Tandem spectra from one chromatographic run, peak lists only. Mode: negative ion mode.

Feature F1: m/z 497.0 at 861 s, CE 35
mz <- c(154.8, 225.1, 319.0, 323.0, 324.2, 368.4, 381.1, 387.0, 408.7, 425.0, 431.0, 442.6, 461.0, 463.0, 464.0, 481.0, 482.3, 489.2)
intensity <- c(1.00, 0.15, 0.14, 0.19, 0.10, 0.11, 0.10, 0.12, 0.13, 0.14, 0.19, 0.44, 0.12, 0.76, 0.09, 0.45, 0.08, 0.08)

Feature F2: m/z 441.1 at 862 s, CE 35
mz <- c(218.1, 343.2, 373.0, 382.9, 403.3, 404.9, 423.2)
intensity <- c(0.02, 1.00, 0.02, 0.02, 0.03, 0.06, 0.08)

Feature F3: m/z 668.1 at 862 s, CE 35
mz <- c(211.0, 322.1, 323.0, 344.1, 424.2, 458.2, 556.1, 569.3, 570.2, 631.9, 649.5, 650.3)
intensity <- c(0.05, 0.02, 0.25, 0.08, 0.04, 0.03, 0.03, 0.35, 1.00, 0.04, 0.02, 0.06)

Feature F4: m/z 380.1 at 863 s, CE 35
mz <- c(343.2, 344.1)
intensity <- c(0.42, 1.00)

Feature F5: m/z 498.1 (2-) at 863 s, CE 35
mz <- c(154.9, 225.2, 318.8, 323.1, 379.1, 381.2, 400.3, 423.0, 442.3, 443.0, 461.0, 463.1, 481.1, 673.3, 674.2, 917.2, 918.1, 919.3)
intensity <- c(1.00, 0.07, 0.16, 0.11, 0.13, 0.12, 0.05, 0.11, 0.19, 0.11, 0.17, 0.58, 0.13, 0.07, 0.18, 0.14, 0.53, 0.28)

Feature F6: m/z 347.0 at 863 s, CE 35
mz <- c(150.9, 193.0, 211.1, 226.2, 231.0, 235.0, 242.1, 279.1, 308.8, 310.9, 328.4, 329.1)
intensity <- c(0.04, 0.04, 1.00, 0.03, 0.03, 0.03, 0.13, 0.05, 0.10, 0.19, 0.05, 0.10)

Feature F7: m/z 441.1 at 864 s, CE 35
mz <- c(218.1, 259.1, 343.2, 351.2, 366.9, 383.2, 397.3, 403.0, 404.9, 423.1)
intensity <- c(0.04, 0.02, 1.00, 0.02, 0.02, 0.02, 0.02, 0.05, 0.04, 0.04)

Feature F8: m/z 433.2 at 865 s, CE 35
mz <- c(343.2, 397.0, 415.1)
intensity <- c(1.00, 0.06, 0.03)

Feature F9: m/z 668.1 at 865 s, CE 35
mz <- c(211.1, 322.0, 323.2, 344.2, 424.1, 517.1, 556.3, 569.2, 570.2, 632.1, 650.1)
intensity <- c(0.05, 0.03, 0.23, 0.11, 0.02, 0.02, 0.03, 0.27, 1.00, 0.04, 0.08)

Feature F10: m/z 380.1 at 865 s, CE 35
mz <- c(343.4, 344.3)
intensity <- c(0.41, 1.00)

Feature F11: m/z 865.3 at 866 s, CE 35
mz <- c(485.2, 486.2, 829.3, 830.3, 831.3)
intensity <- c(0.05, 0.02, 1.00, 0.54, 0.35)

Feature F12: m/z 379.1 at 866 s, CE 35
mz <- c(343.1)
intensity <- c(1.00)

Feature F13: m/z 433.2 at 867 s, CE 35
mz <- c(343.2, 397.1, 415.2)
intensity <- c(1.00, 0.05, 0.03)

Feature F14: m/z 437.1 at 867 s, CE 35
mz <- c(239.1, 256.8, 259.0, 280.8, 310.8, 317.0, 323.0, 325.1, 339.1, 341.1, 344.4, 346.2, 347.1, 369.0, 376.7, 398.9, 401.0, 419.1)
intensity <- c(0.10, 0.45, 0.07, 0.35, 0.42, 0.11, 0.08, 0.19, 0.09, 0.08, 0.07, 0.10, 0.08, 0.12, 0.08, 0.33, 0.78, 1.00)

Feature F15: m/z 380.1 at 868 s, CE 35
mz <- c(343.2, 344.2)
intensity <- c(0.55, 1.00)

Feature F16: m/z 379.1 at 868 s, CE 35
mz <- c(343.2)
intensity <- c(1.00)

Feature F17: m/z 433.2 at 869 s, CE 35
mz <- c(343.1, 397.1, 415.0)
intensity <- c(1.00, 0.08, 0.03)

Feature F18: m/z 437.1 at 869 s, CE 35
mz <- c(175.3, 256.7, 259.1, 293.0, 307.9, 310.9, 325.1, 339.0, 341.0, 346.0, 347.0, 377.0, 391.2, 399.1, 400.4, 401.2, 407.3, 419.0)
intensity <- c(0.10, 0.43, 0.09, 0.09, 0.09, 0.17, 0.34, 0.18, 0.26, 0.14, 0.15, 0.27, 0.28, 0.16, 0.17, 0.92, 0.15, 1.00)

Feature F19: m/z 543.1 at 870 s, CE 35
mz <- c(199.0, 505.2, 506.2, 507.2)
intensity <- c(0.03, 1.00, 0.27, 0.24)

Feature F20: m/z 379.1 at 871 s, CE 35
mz <- c(343.2)
intensity <- c(1.00)

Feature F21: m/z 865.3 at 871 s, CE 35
mz <- c(829.3)
intensity <- c(1.00)

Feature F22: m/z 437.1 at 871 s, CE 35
mz <- c(238.9, 256.9, 258.9, 301.1, 311.1, 317.2, 325.0, 340.4, 347.2, 368.9, 376.9, 379.3, 398.6, 399.2, 400.4, 401.0, 418.4, 419.2)
intensity <- c(0.19, 0.24, 0.08, 0.08, 0.13, 0.08, 0.29, 0.07, 0.13, 0.13, 0.26, 0.11, 0.07, 0.12, 0.21, 1.00, 0.13, 0.83)

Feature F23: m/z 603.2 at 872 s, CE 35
mz <- c(259.0, 420.9, 505.3, 513.2, 544.7, 565.0, 566.5, 567.2, 585.1)
intensity <- c(0.53, 0.02, 1.00, 0.08, 0.02, 0.11, 0.03, 0.07, 0.11)

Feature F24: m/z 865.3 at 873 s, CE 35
mz <- c(829.3)
intensity <- c(1.00)

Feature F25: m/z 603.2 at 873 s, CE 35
mz <- c(256.0, 259.1, 261.4, 381.4, 421.1, 505.3, 512.6, 545.1, 557.2, 563.9, 564.9, 566.8, 568.2, 585.0)
intensity <- c(0.02, 0.53, 0.04, 0.06, 0.03, 1.00, 0.02, 0.03, 0.02, 0.03, 0.07, 0.09, 0.03, 0.11)

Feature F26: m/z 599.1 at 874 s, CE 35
mz <- c(416.9, 419.2, 442.8, 467.7, 503.0, 508.4, 509.2, 524.9, 526.8, 541.1, 553.0, 561.1, 562.5, 563.2, 580.5, 581.2)
intensity <- c(0.06, 0.03, 0.03, 0.03, 0.02, 0.07, 0.06, 0.05, 0.03, 0.08, 0.03, 0.06, 0.09, 1.00, 0.03, 0.12)

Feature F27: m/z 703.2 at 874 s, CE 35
mz <- c(665.3, 667.3)
intensity <- c(0.03, 1.00)

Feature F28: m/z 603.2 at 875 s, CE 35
mz <- c(259.0, 505.2, 513.1, 515.4, 564.3, 565.2, 566.9, 568.2, 584.5, 585.2)
intensity <- c(0.70, 1.00, 0.04, 0.02, 0.03, 0.06, 0.13, 0.04, 0.05, 0.07)

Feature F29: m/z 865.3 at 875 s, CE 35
mz <- c(485.2, 829.3)
intensity <- c(0.03, 1.00)

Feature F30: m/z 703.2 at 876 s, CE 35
mz <- c(358.9, 665.2, 667.3)
intensity <- c(0.02, 0.02, 1.00)

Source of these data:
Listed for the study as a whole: food metagenome, blank sample
MS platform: LTQ-FT (Thermo Fisher Scientific)
Sample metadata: food: Pork hum; organism: food metagenome
Title: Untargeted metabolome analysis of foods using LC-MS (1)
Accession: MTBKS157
